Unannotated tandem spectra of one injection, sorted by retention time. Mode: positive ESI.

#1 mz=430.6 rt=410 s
{259.4, 310} {277.4, 341} {291.4, 410} {305.4, 322} {319.4, 513} {323.4, 325} {333.5, 255} {337.5, 657} {347.5, 470} {351.5, 354} {365.5, 692} {369.5, 335} {379.5, 556} {383.5, 518} {397.5, 999} {415.6, 305}

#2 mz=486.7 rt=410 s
{117.2, 999} {161.2, 119} {173.5, 170} {375.5, 137} {393.5, 127} {393.5, 124} {403.5, 146} {407.5, 101} {407.6, 113} {421.5, 124} {421.6, 168} {435.6, 187} {439.6, 151} {453.6, 202} {453.6, 269} {453.7, 94} {454.6, 111} {471.7, 97} {472.7, 53}

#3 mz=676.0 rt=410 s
{112.1, 7} {121.2, 11} {125.2, 11} {156.3, 11} {173.5, 89} {176.3, 111} {206.3, 28} {209.0, 7} {294.5, 17} {354.5, 58} {601.9, 246} {602.9, 85} {633.4, 7} {641.8, 16} {658.1, 19} {659.1, 10} {676.0, 999} {676.1, 44}

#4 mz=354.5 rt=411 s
{80.1, 134} {88.1, 279} {95.2, 222} {140.2, 78} {161.3, 72} {166.3, 84} {175.3, 97} {202.3, 162} {203.3, 90} {230.3, 72} {234.4, 141} {262.4, 157} {294.5, 625} {295.5, 93} {322.5, 83} {354.5, 999}

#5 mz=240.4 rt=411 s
{55.1, 26} {69.1, 45} {85.1, 62} {95.2, 148} {109.2, 155} {119.2, 108} {121.2, 122} {121.2, 158} {123.2, 649} {137.2, 284} {163.3, 317} {165.3, 999} {173.5, 76} {177.3, 120} {181.3, 98} {181.3, 671} {205.3, 439} {223.4, 855} {240.4, 128}

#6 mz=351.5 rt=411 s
{80.1, 183} {88.1, 370} {95.2, 276} {140.2, 133} {155.3, 85} {161.3, 84} {166.3, 136} {175.3, 127} {202.3, 217} {203.3, 146} {205.3, 103} {230.3, 95} {234.4, 215} {262.4, 281} {294.5, 999} {322.5, 110}

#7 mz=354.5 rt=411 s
{80.1, 134} {88.1, 275} {95.2, 205} {119.2, 64} {140.2, 66} {161.3, 72} {166.3, 84} {175.3, 92} {202.3, 163} {203.3, 77} {205.3, 79} {234.4, 144} {262.4, 163} {294.5, 639} {322.5, 64} {354.5, 999}

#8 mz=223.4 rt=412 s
{69.1, 43} {85.1, 117} {95.1, 200} {95.2, 148} {114.1, 185} {119.2, 98} {121.2, 176} {123.2, 356} {132.1, 36} {135.2, 105} {137.2, 136} {142.1, 130} {145.2, 152} {147.2, 118} {160.1, 29} {163.3, 400} {165.3, 328} {180.3, 372} {181.3, 195} {205.3, 273} {223.4, 201} {223.4, 999}

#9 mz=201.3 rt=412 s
{55.1, 37} {67.1, 77} {81.2, 245} {95.2, 564} {97.2, 55} {105.2, 108} {107.2, 51} {109.2, 93} {123.2, 999} {133.2, 73} {141.2, 150} {151.2, 985} {155.3, 160} {169.3, 80} {183.3, 87} {201.3, 42} {201.3, 151}

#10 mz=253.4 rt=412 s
{105.2, 63} {119.2, 66} {133.2, 61} {133.2, 169} {147.2, 69} {151.2, 72} {175.2, 71} {179.3, 128} {179.3, 102} {193.3, 110} {193.3, 155} {221.3, 999} {235.4, 66} {235.5, 140} {239.3, 39} {253.4, 111} {253.4, 188}

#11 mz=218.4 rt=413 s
{81.2, 86} {86.2, 235} {95.2, 270} {115.1, 56} {123.2, 643} {133.0, 20} {141.2, 89} {151.2, 999} {155.3, 224} {158.3, 190} {169.3, 115} {173.5, 336} {177.1, 45} {177.2, 35} {183.3, 369} {186.2, 38} {187.3, 90} {201.3, 254} {218.3, 90} {218.4, 152} {218.4, 211}

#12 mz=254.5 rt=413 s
{69.1, 999} {101.2, 872} {118.2, 558} {135.2, 42} {135.2, 105} {163.2, 117} {177.2, 39} {177.3, 155} {181.3, 100} {184.3, 97} {186.3, 478} {195.3, 125} {198.3, 223} {236.4, 127} {237.3, 94} {254.4, 180} {254.4, 134} {254.5, 771}

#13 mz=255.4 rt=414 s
{69.1, 125} {93.2, 221} {101.2, 225} {107.2, 270} {124.2, 340} {135.2, 112} {135.2, 387} {149.2, 243} {163.2, 493} {177.2, 91} {177.3, 465} {181.3, 388} {195.3, 538} {205.3, 247} {209.3, 188} {223.3, 104} {223.3, 250} {237.3, 230} {255.4, 309} {255.5, 999}

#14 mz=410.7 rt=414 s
{173.5, 41} {252.4, 56} {287.4, 48} {315.4, 58} {333.5, 50} {343.5, 33} {347.5, 46} {361.5, 58} {375.5, 86} {375.6, 45} {392.7, 47} {393.5, 104} {393.6, 35} {394.5, 36} {410.6, 32} {410.6, 57} {410.6, 35} {410.7, 52} {410.7, 999}

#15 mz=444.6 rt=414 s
{173.5, 298} {301.4, 264} {319.4, 291} {333.5, 495} {351.5, 441} {361.5, 433} {365.5, 413} {379.5, 278} {379.5, 599} {383.5, 289} {393.5, 613} {397.5, 294} {397.5, 513} {411.5, 483} {411.6, 999} {429.6, 381}

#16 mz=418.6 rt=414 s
{277.4, 374} {291.4, 406} {305.4, 443} {319.4, 188} {323.4, 726} {337.5, 431} {341.5, 319} {351.5, 752} {351.5, 371} {355.5, 424} {365.5, 456} {365.5, 401} {369.5, 551} {383.5, 999} {383.5, 348} {418.6, 350} {418.6, 843} {418.7, 957}

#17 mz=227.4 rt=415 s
{69.1, 46} {79.1, 172} {93.2, 153} {107.2, 135} {107.2, 146} {121.2, 164} {123.2, 136} {135.2, 39} {153.2, 145} {163.3, 148} {167.2, 230} {167.3, 233} {173.5, 391} {177.2, 40} {191.3, 265} {209.3, 125} {227.4, 144} {227.4, 999} {227.4, 172}

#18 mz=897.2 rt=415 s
{96.7, 43} {103.5, 45} {131.2, 70} {160.7, 69} {170.5, 64} {173.5, 999} {173.6, 146} {177.2, 77} {179.3, 72} {193.0, 78} {201.7, 68} {253.3, 78} {317.4, 73} {408.9, 71} {489.3, 87} {621.0, 99} {644.3, 72} {653.6, 79} {674.2, 97} {722.6, 83} {811.8, 84} {897.3, 84}

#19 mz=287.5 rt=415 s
{69.1, 33} {86.1, 57} {107.2, 49} {109.2, 67} {127.2, 50} {128.2, 132} {173.5, 64} {177.2, 38} {184.4, 999} {185.4, 53} {193.3, 55} {196.4, 60} {225.3, 50} {235.4, 72} {253.4, 74} {271.4, 85} {287.5, 55} {287.5, 106}

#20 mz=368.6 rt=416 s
{95.2, 186} {102.2, 179} {231.3, 107} {245.4, 107} {273.4, 136} {287.4, 102} {291.4, 143} {305.4, 125} {308.5, 999} {309.5, 133} {319.4, 138} {333.5, 199} {351.5, 278} {368.5, 93} {368.5, 155} {368.6, 939}

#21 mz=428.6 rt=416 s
{199.2, 150} {273.4, 254} {287.4, 283} {315.4, 350} {319.4, 101} {333.5, 457} {343.5, 251} {347.5, 401} {351.5, 271} {361.5, 477} {365.5, 348} {375.5, 405} {379.5, 499} {393.5, 342} {393.5, 999} {411.5, 325} {411.6, 698} {428.5, 114} {428.6, 247} {428.7, 294} {428.7, 192}

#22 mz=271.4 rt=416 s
{69.1, 28} {73.1, 145} {83.1, 31} {109.2, 24} {111.2, 37} {115.2, 234} {137.2, 24} {142.2, 38} {151.2, 47} {157.2, 999} {165.3, 38} {179.2, 83} {193.3, 61} {211.3, 49} {221.3, 32} {225.3, 24} {239.3, 76} {253.4, 28}

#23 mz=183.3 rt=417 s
{55.1, 48} {67.1, 80} {79.1, 38} {81.2, 81} {83.2, 43} {95.2, 174} {97.2, 33} {99.1, 30} {105.2, 118} {109.2, 169} {114.1, 69} {123.2, 26} {123.2, 999} {133.2, 57} {142.3, 166} {151.2, 146} {165.3, 59} {183.2, 40} {183.3, 239}

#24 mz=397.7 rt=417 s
{257.4, 141} {275.4, 148} {285.4, 121} {303.4, 230} {317.5, 202} {331.4, 166} {335.5, 252} {345.5, 199} {349.5, 153} {363.5, 543} {363.5, 162} {366.5, 136} {379.6, 348} {380.6, 133} {381.5, 115} {381.5, 524} {397.7, 999}

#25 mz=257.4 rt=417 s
{55.1, 188} {91.1, 152} {93.2, 333} {109.2, 117} {111.2, 123} {119.2, 132} {121.2, 684} {123.2, 125} {137.2, 577} {147.2, 321} {147.2, 128} {149.2, 242} {165.2, 673} {175.2, 205} {179.2, 285} {179.3, 182} {193.2, 999} {197.3, 148} {207.3, 353} {211.3, 157} {225.3, 735} {243.3, 224}

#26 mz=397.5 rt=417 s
{215.3, 134} {231.3, 137} {257.4, 137} {259.4, 127} {275.4, 150} {301.4, 139} {303.4, 177} {317.5, 215} {319.4, 137} {331.4, 129} {335.5, 182} {345.5, 148} {349.5, 156} {363.5, 425} {379.6, 374} {381.5, 389} {397.7, 999} {397.7, 131}

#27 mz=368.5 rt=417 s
{95.2, 241} {231.3, 208} {245.4, 243} {273.4, 308} {287.4, 211} {291.4, 349} {301.4, 209} {305.4, 342} {308.5, 999} {319.4, 365} {333.5, 487} {333.5, 227} {336.5, 268} {351.5, 523} {368.5, 278} {368.6, 939}

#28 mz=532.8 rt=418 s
{89.1, 72} {117.2, 999} {118.2, 58} {133.2, 67} {161.2, 133} {173.5, 129} {405.5, 50} {419.5, 51} {437.6, 70} {447.6, 60} {447.6, 52} {451.6, 67} {465.6, 75} {465.6, 46} {479.6, 79} {479.7, 61} {483.6, 76} {497.7, 107} {497.7, 77} {532.7, 75} {532.8, 46} {532.8, 253}

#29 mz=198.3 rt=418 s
{55.1, 71} {57.0, 72} {67.1, 80} {69.1, 87} {72.2, 86} {93.2, 72} {109.2, 110} {110.2, 216} {116.1, 101} {122.2, 61} {124.2, 94} {138.2, 296} {146.8, 33} {146.9, 33} {152.3, 298} {157.2, 40} {170.3, 394} {170.3, 77} {180.3, 738} {198.3, 41} {198.3, 79} {198.3, 999}

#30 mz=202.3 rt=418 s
{55.1, 38} {55.1, 344} {67.1, 88} {69.1, 45} {69.1, 40} {79.1, 107} {81.2, 61} {83.2, 238} {93.2, 60} {97.2, 472} {107.2, 321} {124.2, 128} {125.2, 505} {135.2, 185} {142.3, 146} {152.3, 70} {153.2, 166} {170.3, 999}

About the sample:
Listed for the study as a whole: Synechococcus, environmental samples
MS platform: Orbitrap ID-X
Study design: Interlaboratory comparison of LC-MS analysis of marine dissolved organic matter and algal extracts. Samples include algal extracts (A), a mixture (M), and dilutions/mixtures thereof, with blanks and QC mixes measured in triplicate in positive mode.
Extract: PPL solid-phase extraction
Method: Orbitrap ID-X, positive mode, MS2
Project: DOM Interlab-LCMS 2021 - lab13
Accession: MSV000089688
